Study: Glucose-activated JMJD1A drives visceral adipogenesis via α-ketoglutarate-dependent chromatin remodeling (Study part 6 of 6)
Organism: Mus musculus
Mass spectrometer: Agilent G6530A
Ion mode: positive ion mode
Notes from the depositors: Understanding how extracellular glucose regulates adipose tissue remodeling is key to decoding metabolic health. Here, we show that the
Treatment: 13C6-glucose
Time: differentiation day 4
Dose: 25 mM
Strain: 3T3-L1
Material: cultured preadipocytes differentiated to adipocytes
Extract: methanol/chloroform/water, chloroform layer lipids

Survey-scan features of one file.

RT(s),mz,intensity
541,414.303,6.0e2
541,591.533,5.4e2
541,850.558,4.2e2
541,652.541,3.1e2
541,168.035,2.8e2
541,128.112,2.5e2
542,802.561,2.9e2
542,269.280,2.7e2
542,255.228,2.6e2
542,617.543,2.6e2
542,653.547,9.4e2
542,615.532,8.0e2
543,1434.050,9.3e2
543,340.354,7.0e2
544,463.421,3.9e2
544,1438.059,3.2e2
546,698.545,1.1e3
546,749.595,5.6e2
546,1423.047,5.0e2
546,732.894,3.4e2
546,731.310,3.2e2
546,662.474,7.6e2
546,730.907,5.3e2
546,731.345,3.4e2
546,732.951,2.7e2
547,252.187,6.9e2
547,732.753,3.2e2
547,732.314,2.8e2
548,752.516,3.2e2
548,172.143,5.9e2
548,207.161,3.6e2
549,296.243,4.7e2
550,308.294,5.1e2
550,269.213,4.1e2
550,826.565,2.8e2
551,372.255,4.1e2
551,209.202,3.3e2
551,708.538,2.6e2
551,367.374,2.5e2
552,716.526,7.1e2
552,702.548,3.4e2
552,311.310,3.7e2
552,225.131,3.3e2
553,281.210,7.0e2
553,111.091,3.0e2
553,810.571,2.5e2
554,1418.018,8.9e2
554,1456.080,3.7e2
554,702.535,3.3e2
554,1443.080,8.6e2
555,1444.075,9.6e2
555,698.527,9.5e2
556,743.562,3.4e2
556,924.013,2.9e2
556,751.563,2.6e2
556,547.470,6.0e2
556,717.574,2.6e2
556,133.087,2.6e2
557,1498.074,3.4e2
557,114.106,2.8e2
557,788.559,2.5e2
558,609.561,3.3e2
558,101.070,2.6e2
558,235.167,2.8e2
558,115.076,2.5e2
559,763.572,5.8e2
559,765.578,5.0e2
559,608.558,4.4e2
559,1474.077,3.7e2
559,316.253,3.5e2
559,1391.052,3.3e2
559,127.111,2.7e2
560,280.163,3.8e2
560,767.585,2.6e2
560,1427.079,2.6e2
560,121.100,2.6e2
560,315.251,8.7e2
560,766.571,3.7e2
560,1426.097,3.4e2
560,1483.108,3.4e2
560,174.127,3.4e2
560,456.409,2.9e2
560,789.571,2.9e2
561,280.160,4.9e2
561,472.429,4.7e2
561,139.113,4.4e2
561,225.137,3.0e2
561,203.127,2.8e2
561,297.243,2.8e2
562,343.287,8.7e2
562,252.187,7.0e2
562,1433.099,4.9e2
562,1459.111,6.2e2
562,299.221,5.0e2
562,365.359,4.6e2
562,796.556,2.8e2
562,1466.067,2.7e2
562,324.234,2.6e2
563,655.562,3.4e2
563,447.351,2.7e2
564,764.528,8.8e2
564,1462.082,4.8e2
564,144.104,2.8e2
564,1465.078,3.8e2
564,767.537,3.6e2
564,209.202,3.5e2
564,1486.093,3.1e2
564,1425.070,2.8e2
564,1457.099,2.6e2
565,765.519,8.6e2
565,809.575,6.9e2
565,1453.103,5.5e2
565,680.501,4.0e2
565,854.571,3.7e2
565,1500.085,2.5e2
566,840.575,9.7e2
566,1412.071,6.8e2
566,1488.093,5.6e2
566,184.076,3.9e2
566,111.088,3.6e2
566,796.565,3.6e2
566,312.326,6.5e2
566,789.582,4.0e2
566,261.149,3.2e2
566,682.509,3.0e2
566,383.328,3.0e2
566,683.510,3.0e2
566,1487.084,2.6e2
566,133.087,2.6e2
567,678.498,6.7e2
567,698.553,4.6e2
568,785.571,8.2e2
568,693.991,2.9e2
568,776.576,9.7e2
568,742.528,7.0e2
568,788.575,5.5e2
569,109.068,7.0e2
569,564.428,4.8e2
570,469.397,1.0e3
570,772.561,7.2e2
570,830.566,5.8e2
570,401.286,3.0e2
570,472.434,2.6e2
570,219.175,2.5e2
570,127.077,1.1e3
570,771.559,8.5e2
570,804.570,8.5e2
570,456.404,4.4e2
570,775.573,3.6e2
571,841.575,5.3e2
571,101.108,5.0e2
571,678.533,2.9e2
571,646.481,2.6e2
572,129.101,6.8e2
572,156.074,5.1e2
572,818.570,3.5e2
572,798.562,3.2e2
572,420.234,2.6e2
572,1438.076,4.8e2
573,1483.115,3.1e2
573,1514.096,3.1e2
574,754.534,3.9e2
574,1436.061,3.5e2
574,207.161,3.1e2
575,366.370,3.5e2
576,1480.137,8.0e2
576,1434.047,5.8e2
576,751.611,1.1e3
576,119.090,3.1e2
576,736.113,2.5e2
577,734.272,1.1e3
577,734.355,1.1e3
577,735.073,6.9e2
577,735.246,6.1e2
577,733.133,5.9e2
577,735.821,3.7e2
577,754.616,2.8e2
578,1435.059,4.7e2
578,365.358,3.2e2
578,109.065,2.7e2
578,764.524,9.5e2
578,754.627,3.1e2
579,184.072,4.9e2
579,127.077,3.6e2
579,1437.092,2.9e2
579,107.070,2.5e2
580,772.574,3.0e2
580,794.568,7.6e2
581,731.545,5.9e2
581,727.507,3.2e2
581,237.179,2.9e2
581,682.563,8.9e2
581,771.577,6.5e2
581,672.493,5.0e2
582,682.559,1.1e3
582,701.567,8.9e2
582,774.583,2.6e2
583,269.216,4.5e2
583,1503.124,3.0e2
583,798.568,2.6e2
